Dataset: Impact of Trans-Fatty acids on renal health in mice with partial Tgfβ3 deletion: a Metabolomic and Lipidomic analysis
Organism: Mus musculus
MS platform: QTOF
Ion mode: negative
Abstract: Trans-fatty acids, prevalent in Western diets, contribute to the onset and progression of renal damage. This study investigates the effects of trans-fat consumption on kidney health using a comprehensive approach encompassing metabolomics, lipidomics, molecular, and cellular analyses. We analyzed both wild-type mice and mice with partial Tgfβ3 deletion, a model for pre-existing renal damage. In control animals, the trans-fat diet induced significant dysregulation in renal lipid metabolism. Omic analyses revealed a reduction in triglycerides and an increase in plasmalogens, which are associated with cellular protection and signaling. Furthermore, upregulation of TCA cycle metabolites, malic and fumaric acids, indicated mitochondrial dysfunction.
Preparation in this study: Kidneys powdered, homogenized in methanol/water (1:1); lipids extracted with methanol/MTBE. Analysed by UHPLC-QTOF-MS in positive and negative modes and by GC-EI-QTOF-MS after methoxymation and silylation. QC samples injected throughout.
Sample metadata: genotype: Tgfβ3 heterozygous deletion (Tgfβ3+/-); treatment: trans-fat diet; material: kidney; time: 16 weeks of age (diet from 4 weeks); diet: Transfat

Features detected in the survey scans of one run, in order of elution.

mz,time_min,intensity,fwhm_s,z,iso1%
447.253,2.72,9.9e2,13,-,-
327.034,2.74,1.4e3,47,-,-
311.963,2.75,1.2e3,389,-,-
634.335,2.75,1.0e3,11,-,-
92.902,2.75,9.8e2,43,-,-
355.987,2.79,1.5e3,278,-,-
239.905,2.79,1.4e3,31,-,-
367.232,2.80,1.3e3,33,-,-
460.284,2.82,2.5e3,15,1,22
211.021,2.82,1.6e3,156,-,-
336.860,2.84,1.0e3,29,-,-
546.192,2.85,1.6e3,7,-,-
129.881,2.85,1.4e3,376,-,-
447.270,2.85,1.0e3,7,-,-
498.192,2.89,2.8e3,16,1,42
594.341,2.89,2.2e3,15,1,39
262.913,2.89,1.0e3,173,-,-
522.192,2.90,3.6e3,7,1,32
650.368,2.90,9.6e2,54,-,-
391.225,2.92,3.5e3,10,1,26
528.309,2.92,2.5e3,8,1,36
403.049,2.92,2.1e3,299,-,-
592.320,2.92,1.4e3,9,-,-
493.239,2.92,1.3e3,6,-,-
546.282,2.94,2.9e3,15,-,-
623.216,2.94,1.7e3,14,-,-
609.360,2.94,1.6e3,16,-,-
281.249,2.95,3.3e3,17,1,25
696.408,2.95,1.3e3,18,-,-
578.218,2.99,2.1e3,14,-,-
666.394,2.99,1.2e3,24,-,-
100.953,2.99,1.1e3,6,-,-
576.331,2.99,1.0e3,18,-,-
363.177,2.99,9.7e2,13,-,-
616.361,2.99,9.5e2,12,-,-
184.950,3.00,1.9e3,310,-,-
634.368,3.00,9.6e2,18,-,-
639.396,3.04,1.6e3,7,1,49
664.383,3.04,1.4e3,19,1,50
621.203,3.04,9.9e2,16,-,-
221.976,3.04,9.6e2,9,-,-
552.331,3.05,1.3e3,8,-,-
469.239,3.05,1.2e3,10,-,-
435.252,3.07,2.6e3,19,1,20
568.354,3.07,2.3e3,20,-,-
150.915,3.07,1.2e3,341,-,-
285.039,3.07,1.0e3,171,-,-
544.266,3.09,1.4e3,17,1,40
271.228,3.10,2.3e3,19,-,-
711.268,3.10,1.0e3,20,-,-
323.128,3.14,1.1e3,91,-,-
528.310,3.15,2.9e3,8,1,41
634.336,3.15,1.6e3,20,1,43
466.295,3.17,1.1e3,8,-,-
255.942,3.17,1.0e3,74,-,-
221.971,3.17,9.8e2,7,-,-
164.943,3.17,9.5e2,8,-,-
198.966,3.19,2.3e3,417,-,-
235.925,3.19,1.9e3,31,-,-
365.237,3.20,1.7e3,9,-,-
464.164,3.22,1.4e3,7,-,-
390.268,3.22,1.1e3,6,-,-
438.299,3.24,2.3e3,8,-,-
244.972,3.24,2.0e3,402,-,-
610.372,3.24,1.2e3,15,-,-
729.383,3.25,3.3e3,9,1,38
715.367,3.25,1.4e3,9,1,41
281.966,3.27,1.2e3,119,-,-
331.028,3.29,1.4e3,191,-,-
699.242,3.29,1.0e3,5,-,-
667.307,3.29,9.6e2,10,-,-
618.341,3.30,1.3e3,19,-,-
554.346,3.30,9.9e2,11,-,-
239.904,3.32,1.7e3,37,-,-
417.241,3.34,2.6e3,19,1,32
604.361,3.34,9.9e2,21,-,-
711.417,3.37,1.9e3,15,1,48
682.061,3.37,1.1e3,9,-,-
578.346,3.40,2.1e3,18,1,46
389.193,3.40,2.0e3,23,-,-
409.263,3.42,1.3e3,8,-,-
295.228,3.42,1.1e3,17,-,-
445.240,3.44,1.7e3,11,-,-
297.244,3.45,1.7e3,17,-,-
592.362,3.45,1.5e3,20,1,38
419.241,3.45,1.2e3,12,-,-
100.953,3.47,9.6e2,9,-,-
466.331,3.50,1.7e3,14,-,-
176.950,3.50,1.1e3,24,-,-
296.992,3.50,9.7e2,167,-,-
449.268,3.52,2.3e3,20,1,30
806.216,3.52,1.4e3,19,1,71
511.304,3.54,1.9e3,11,-,-
530.287,3.54,1.1e3,16,-,-
263.867,3.57,1.1e3,203,-,-
387.197,3.57,9.6e2,26,-,-
464.312,3.59,1.6e3,23,-,-
652.383,3.59,1.6e3,24,1,38
102.934,3.59,1.5e3,85,-,-
430.167,3.59,1.4e3,28,-,-
668.413,3.59,1.4e3,20,1,51
150.981,3.59,1.1e3,126,-,-
594.341,3.60,2.0e3,10,1,29
253.218,3.62,1.7e3,15,-,-
399.148,3.62,1.5e3,24,-,-
415.193,3.64,1.6e3,25,-,-
568.195,3.65,1.5e3,8,-,-
492.177,3.65,1.5e3,9,-,-
100.953,3.65,1.2e3,14,-,-
498.212,3.65,1.1e3,7,-,-
207.976,3.65,9.9e2,51,-,-
480.150,3.67,1.4e3,7,-,-
221.969,3.67,1.0e3,9,-,-
640.352,3.67,9.8e2,14,-,-
401.291,3.69,1.2e3,7,-,-
550.353,3.69,1.0e3,18,-,-
596.357,3.72,2.0e3,12,1,34
152.901,3.72,1.4e3,157,-,-
622.338,3.72,1.2e3,14,-,-
118.941,3.72,1.0e3,43,-,-
236.951,3.75,1.1e3,50,-,-
654.368,3.77,1.7e3,21,1,51
579.227,3.79,1.2e3,11,-,-
578.284,3.79,9.8e2,7,-,-
684.409,3.79,9.6e2,19,-,-
473.164,3.80,2.2e3,8,1,36
578.347,3.80,2.0e3,10,1,33
504.182,3.80,1.8e3,7,-,-
489.207,3.80,1.4e3,8,-,-
395.220,3.80,1.3e3,10,-,-
518.161,3.80,1.2e3,12,-,-
596.279,3.80,1.2e3,9,-,-
580.234,3.82,2.3e3,11,1,46
625.230,3.82,2.3e3,11,1,44
463.210,3.82,1.9e3,10,-,-
666.399,3.82,1.8e3,13,1,44
461.215,3.82,1.3e3,11,-,-
623.217,3.85,2.5e3,19,-,-
547.285,3.85,9.6e2,20,-,-
570.280,3.85,9.4e2,12,-,-
624.223,3.87,1.9e3,20,-,-
439.135,3.87,1.5e3,9,-,-
568.196,3.87,1.5e3,10,-,-
698.425,3.87,1.5e3,13,1,69
389.209,3.87,1.4e3,11,-,-
491.184,3.87,1.3e3,10,-,-
494.161,3.89,3.9e3,8,1,31
437.213,3.89,3.6e3,8,1,28
456.182,3.89,3.1e3,8,1,35
371.221,3.89,2.8e3,9,1,30
451.228,3.89,1.9e3,7,-,-
642.216,3.89,1.5e3,9,1,55
411.213,3.89,1.0e3,8,-,-
405.174,3.89,1.0e3,8,-,-
540.183,3.89,1.0e3,7,-,-
517.151,3.89,9.9e2,8,-,-
409.191,3.89,9.5e2,12,-,-
347.220,3.89,9.5e2,7,-,-
425.163,3.90,3.5e3,10,1,23
413.212,3.90,3.3e3,8,1,34
470.160,3.90,3.2e3,9,1,33
546.281,3.90,3.2e3,20,-,-
427.228,3.90,1.8e3,7,-,-
433.191,3.90,1.8e3,10,-,-
618.216,3.90,1.7e3,10,1,57
466.166,3.90,1.6e3,9,-,-
529.203,3.90,1.2e3,7,-,-
505.205,3.90,1.1e3,7,-,-
415.135,3.90,1.0e3,14,-,-
508.211,3.92,9.8e2,6,-,-
381.173,3.92,9.8e2,9,-,-
152.995,3.94,1.7e3,29,-,-
699.308,3.94,9.5e2,16,-,-
148.901,3.95,2.0e3,504,-,-
636.350,3.97,2.9e3,16,1,49
713.284,3.97,1.7e3,14,1,54
668.287,4.00,1.4e3,14,-,-
620.338,4.00,1.4e3,14,-,-
221.972,4.00,1.0e3,12,-,-
409.273,4.07,2.8e3,20,1,27
176.950,4.14,1.2e3,33,-,-
330.954,4.15,1.5e3,17,-,-
119.010,4.17,1.2e3,24,-,-
506.326,4.17,1.2e3,15,-,-
477.068,4.19,1.4e3,221,-,-
620.355,4.25,2.1e3,17,1,33
473.283,4.25,1.6e3,53,1,44
349.127,4.25,1.0e3,281,-,-
184.880,4.25,9.6e2,37,-,-
434.295,4.27,1.3e3,11,-,-
606.379,4.30,1.2e3,14,-,-
182.897,4.32,1.2e3,17,-,-
230.956,4.34,1.0e3,144,-,-
437.232,4.37,1.2e3,12,-,-
363.215,4.37,9.9e2,10,-,-
299.260,4.37,9.6e2,20,-,-
442.167,4.39,1.3e3,12,-,-
656.396,4.39,1.2e3,6,-,-
492.185,4.39,1.0e3,12,-,-
668.236,4.39,1.0e3,12,1,67
491.246,4.39,9.8e2,15,-,-
403.229,4.40,3.7e3,8,1,25
594.217,4.40,2.9e3,14,1,59
365.210,4.40,2.8e3,8,-,-
481.205,4.40,2.5e3,10,1,26
463.232,4.40,2.2e3,13,1,27
323.221,4.40,1.9e3,9,-,-
385.192,4.40,1.7e3,14,-,-
418.165,4.40,1.6e3,11,-,-
422.153,4.40,1.5e3,8,-,-
460.212,4.40,1.5e3,12,1,37
455.206,4.40,1.5e3,8,-,-
436.133,4.40,1.4e3,9,-,-
131.897,4.40,1.2e3,106,-,-
563.090,4.40,1.2e3,13,1,42
518.091,4.40,1.2e3,12,-,-
547.095,4.40,1.1e3,12,-,-
520.198,4.40,1.1e3,11,-,-
469.150,4.40,1.0e3,11,-,-
391.135,4.42,1.7e3,13,-,-
357.172,4.42,1.5e3,13,-,-
467.191,4.42,1.5e3,9,-,-
565.264,4.42,1.2e3,13,1,50
580.363,4.42,1.1e3,10,-,-
377.229,4.44,1.1e3,10,-,-
551.086,4.47,1.2e3,220,-,-
144.943,4.49,9.7e2,215,-,-
90.998,4.54,2.9e3,509,-,-
594.378,4.54,1.5e3,28,-,-
578.085,4.54,1.0e3,330,-,-
305.249,4.54,1.0e3,9,-,-
119.010,4.57,1.0e3,9,-,-
625.106,4.60,1.3e3,78,-,-
225.003,4.69,1.3e3,215,-,-
397.228,4.69,1.1e3,94,-,-
330.978,4.69,1.1e3,36,-,-
435.289,4.70,1.3e3,34,-,-
466.328,4.70,1.3e3,14,-,-
100.953,4.77,1.1e3,12,-,-
236.951,4.77,1.1e3,34,-,-
456.008,4.77,1.0e3,126,-,-
420.844,4.79,1.1e3,77,-,-
99.945,4.79,9.5e2,16,-,-
653.101,4.87,1.1e3,247,-,-
444.180,4.89,1.0e3,19,-,-
429.244,4.90,2.6e3,10,1,22
391.223,4.90,1.9e3,11,-,-
411.207,4.90,1.9e3,13,-,-
417.151,4.90,1.4e3,21,-,-
486.229,4.90,1.3e3,10,-,-
468.182,4.90,1.2e3,10,-,-
544.106,4.90,1.1e3,9,-,-
448.169,4.90,1.1e3,15,-,-
495.167,4.90,1.1e3,10,-,-
349.237,4.92,1.8e3,12,-,-
507.222,4.92,1.5e3,18,-,-
383.189,4.92,1.2e3,13,-,-
330.977,4.92,1.1e3,42,-,-
462.148,4.92,1.1e3,12,-,-
573.111,4.92,9.9e2,8,-,-
620.233,4.94,2.4e3,12,1,54
489.248,4.94,1.4e3,14,-,-
561.301,4.95,1.4e3,10,1,36
570.206,4.95,1.3e3,9,-,-
447.271,4.95,9.9e2,8,-,-
680.059,4.97,3.3e3,397,-,-
473.276,4.97,2.8e3,12,1,33
492.195,4.97,1.7e3,12,-,-
580.227,4.97,1.1e3,7,-,-
494.196,4.99,1.0e3,6,-,-
229.011,4.99,9.5e2,70,-,-
681.060,5.05,1.9e3,401,-,-
656.394,5.09,1.1e3,14,-,-
221.976,5.19,1.1e3,32,-,-
331.264,5.20,1.3e3,9,-,-
176.951,5.22,1.2e3,51,-,-
265.972,5.27,2.4e3,482,-,-
149.908,5.29,2.0e3,437,-,-
299.025,5.29,1.2e3,153,-,-
433.966,5.29,1.2e3,462,-,-
235.926,5.32,2.0e3,127,-,-
166.959,5.32,1.1e3,122,-,-
120.954,5.32,9.8e2,42,-,-
239.905,5.35,2.0e3,282,-,-
652.102,5.35,1.3e3,362,-,-
420.843,5.35,1.1e3,12,-,-
255.943,5.35,1.0e3,68,-,-
236.953,5.42,1.0e3,9,-,-
166.995,5.45,1.6e3,128,-,-
185.884,5.45,1.2e3,242,-,-
550.283,5.47,1.6e3,11,1,31
176.951,5.49,1.1e3,59,-,-
682.058,5.50,1.5e3,373,-,-
182.955,5.50,1.1e3,146,-,-
138.945,5.50,9.9e2,197,-,-
225.004,5.52,1.4e3,279,-,-
195.913,5.52,1.1e3,215,-,-
210.950,5.54,3.4e3,440,-,-
325.275,5.54,1.9e3,12,1,23
207.977,5.54,1.0e3,128,-,-
151.923,5.64,1.7e3,216,-,-
281.963,5.65,9.9e2,25,-,-
194.923,5.69,1.0e3,43,-,-
151.896,5.70,1.1e3,90,-,-
239.018,5.72,9.9e2,331,-,-
577.085,5.75,2.0e3,428,-,-
504.067,5.79,1.1e3,365,-,-
235.925,5.84,2.1e3,10,-,-
430.006,5.84,1.9e3,295,-,-
263.867,5.84,1.1e3,110,-,-
467.319,5.89,2.0e3,13,1,41
144.943,5.90,9.7e2,88,-,-
180.918,5.94,1.6e3,347,-,-
239.908,5.95,1.3e3,8,-,-
221.948,5.97,2.2e3,167,-,-
431.046,5.97,1.0e3,172,-,-
218.885,5.97,9.4e2,64,-,-
221.974,6.00,1.1e3,36,-,-
413.003,6.02,1.6e3,296,-,-
119.010,6.02,1.2e3,13,-,-
183.010,6.02,1.2e3,167,-,-
238.980,6.05,9.6e2,43,-,-
180.900,6.07,2.1e3,81,-,-
479.320,6.09,1.7e3,15,-,-
152.903,6.12,1.1e3,7,-,-
117.932,6.15,1.1e3,104,-,-
281.964,6.17,1.1e3,11,-,-
176.950,6.19,1.3e3,66,-,-
242.977,6.20,1.2e3,76,-,-
150.981,6.20,1.0e3,41,-,-
393.241,6.25,1.1e3,12,-,-
464.164,6.25,1.1e3,11,-,-
417.244,6.27,3.2e3,10,-,-
431.260,6.27,2.3e3,12,-,-
413.222,6.27,1.7e3,14,-,-
509.237,6.27,1.6e3,10,-,-
351.252,6.27,1.4e3,10,-,-
385.202,6.27,1.1e3,17,-,-
491.263,6.27,1.1e3,16,-,-
575.126,6.27,9.9e2,12,-,-
474.193,6.29,3.9e3,12,-,-
622.247,6.29,2.3e3,13,1,37
419.166,6.29,1.4e3,10,-,-
470.199,6.29,1.0e3,16,-,-
450.184,6.29,9.6e2,9,-,-
284.268,6.30,1.1e3,12,-,-
488.244,6.30,1.0e3,16,-,-
810.494,6.34,1.1e3,52,-,-
307.969,6.35,1.0e3,13,-,-
670.029,6.40,1.7e3,333,-,-
144.943,6.40,1.0e3,231,-,-
340.987,6.44,1.0e3,13,-,-
221.974,6.47,1.0e3,11,-,-
294.182,6.49,9.5e2,444,-,-
651.104,6.50,1.9e3,370,-,-
152.899,6.52,1.0e3,102,-,-
236.950,6.54,1.0e3,145,-,-
163.986,6.55,9.5e2,141,-,-
299.025,6.62,1.2e3,105,-,-
237.020,6.65,1.5e3,295,-,-
285.928,6.67,1.0e3,186,-,-
666.006,6.74,1.1e3,260,-,-
352.858,6.80,2.6e3,462,-,-
606.040,6.82,3.7e3,439,-,-
340.985,6.82,1.4e3,283,-,-
126.881,6.84,2.9e3,510,-,-
102.934,6.84,1.7e3,198,-,-
156.997,6.84,1.5e3,149,-,-
176.979,6.85,1.6e3,168,-,-
180.919,6.85,1.5e3,16,-,-
221.975,6.85,1.1e3,31,-,-
196.970,6.89,1.8e3,307,-,-
262.859,6.90,1.3e3,286,-,-
256.954,6.92,2.3e3,433,-,-
173.871,6.92,2.0e3,309,-,-
756.481,6.99,1.1e3,33,-,-
281.967,7.02,1.2e3,77,-,-
834.546,7.10,1.0e3,50,-,-
207.976,7.14,1.4e3,29,-,-
832.534,7.14,1.3e3,40,-,-
429.048,7.32,3.5e3,325,-,-
699.123,7.34,1.1e3,194,-,-
371.958,7.34,9.7e2,146,-,-
339.988,7.37,2.6e3,472,-,-
828.538,7.39,1.2e3,60,-,-
151.896,7.40,1.1e3,113,-,-
188.948,7.42,9.8e2,10,-,-
460.002,7.45,2.5e3,184,-,-
812.508,7.45,1.7e3,37,-,-
164.929,7.45,1.5e3,178,-,-
327.960,7.45,1.0e3,146,-,-
176.950,7.49,1.1e3,16,-,-
814.522,7.50,1.4e3,57,-,-
283.009,7.55,1.3e3,181,-,-
402.976,7.55,1.1e3,77,-,-
128.878,7.62,2.3e3,498,-,-
255.942,7.62,1.2e3,13,-,-
736.518,7.65,1.1e3,11,-,-
176.952,7.69,1.0e3,27,-,-
578.084,7.70,9.9e2,108,-,-
